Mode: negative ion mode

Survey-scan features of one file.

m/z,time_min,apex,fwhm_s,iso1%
137.008,0.41,4.9e1,11,-
102.949,0.56,3.2e1,17,-
137.010,0.59,4.2e1,8,-
137.007,0.64,4.9e1,16,-
502.917,0.71,7.0e2,3,-
273.961,0.71,4.0e2,3,-
516.895,0.71,2.1e2,3,-
174.956,0.71,1.1e2,4,-
843.860,0.71,1.1e2,3,-
959.838,0.71,8.6e1,3,83
747.847,0.71,7.3e1,3,-
1073.812,0.71,6.0e1,3,-
974.809,0.71,6.0e1,3,-
760.835,0.71,4.1e1,3,-
102.987,0.71,3.4e1,4,-
272.954,0.72,1.1e3,4,-
500.916,0.72,8.9e2,3,-
501.919,0.72,5.7e2,3,-
386.938,0.72,5.0e2,3,-
274.957,0.72,4.5e2,4,-
614.896,0.72,3.8e2,3,-
616.896,0.72,3.7e2,3,56
503.913,0.72,3.1e2,3,-
615.898,0.72,2.7e2,3,-
730.880,0.72,2.7e2,3,-
387.941,0.72,2.5e2,4,-
388.938,0.72,2.4e2,4,-
288.936,0.72,2.2e2,4,-
731.871,0.72,2.1e2,3,66
504.911,0.72,2.0e2,3,-
402.916,0.72,1.8e2,4,-
844.859,0.72,1.6e2,3,78
518.894,0.72,1.2e2,2,-
842.863,0.72,1.0e2,4,-
632.878,0.72,9.8e1,3,-
426.916,0.72,9.6e1,3,-
860.831,0.72,9.1e1,3,-
631.880,0.72,8.8e1,3,-
745.853,0.72,7.3e1,4,-
1074.814,0.72,7.3e1,3,-
858.831,0.72,7.0e1,3,67
956.832,0.72,6.2e1,2,-
532.874,0.72,6.1e1,3,-
646.847,0.72,5.6e1,3,39
973.824,0.72,4.4e1,3,-
862.827,0.72,4.3e1,2,-
874.820,0.72,3.6e1,2,-
114.986,0.73,3.9e2,5,-
729.876,0.73,1.9e2,3,-
630.879,0.73,1.2e2,3,-
746.854,0.73,9.9e1,3,-
115.989,0.73,7.7e1,5,-
404.912,0.73,7.2e1,3,-
130.981,0.73,6.2e1,4,-
427.923,0.73,5.9e1,3,-
290.935,0.73,4.5e1,4,-
116.986,0.74,8.0e1,5,-
228.967,0.74,5.6e1,3,-
158.975,0.76,8.6e2,6,21
245.063,0.76,2.5e2,2,-
242.937,0.77,7.9e2,2,-
326.900,0.77,6.6e2,2,-
412.861,0.77,2.0e2,2,-
662.742,0.77,1.4e2,2,-
802.648,0.78,4.8e2,2,-
718.684,0.78,4.8e2,3,-
1052.529,0.78,3.1e2,3,-
1136.491,0.78,2.8e2,3,40
1306.421,0.78,2.7e2,2,-
1220.456,0.78,2.0e2,2,-
215.045,0.78,1.7e2,3,-
1642.271,0.78,1.5e2,2,-
1388.389,0.78,1.5e2,3,-
720.679,0.78,1.2e2,3,-
784.676,0.78,8.1e1,3,-
634.860,0.78,7.0e1,5,-
868.641,0.78,6.6e1,3,-
296.880,0.79,1.4e3,4,-
380.841,0.79,1.2e3,3,-
548.762,0.79,9.4e2,3,-
464.801,0.79,9.0e2,3,-
632.723,0.79,7.3e2,3,12
716.685,0.79,7.0e2,3,-
800.646,0.79,6.9e2,3,-
212.920,0.79,5.0e2,4,-
884.608,0.79,4.9e2,3,14
550.761,0.79,4.5e2,3,-
298.882,0.79,3.8e2,3,-
382.842,0.79,3.6e2,3,-
466.800,0.79,3.6e2,3,-
1304.417,0.79,1.8e2,3,-
112.986,0.79,1.5e2,3,-
804.651,0.79,1.4e2,4,-
468.802,0.79,6.3e1,5,-
808.603,0.80,6.5e2,2,-
130.958,0.80,2.8e2,4,-
214.919,0.80,8.5e1,3,-
700.706,0.80,5.7e1,3,-
1290.455,0.80,4.6e1,2,-
128.956,0.80,2.5e3,3,-
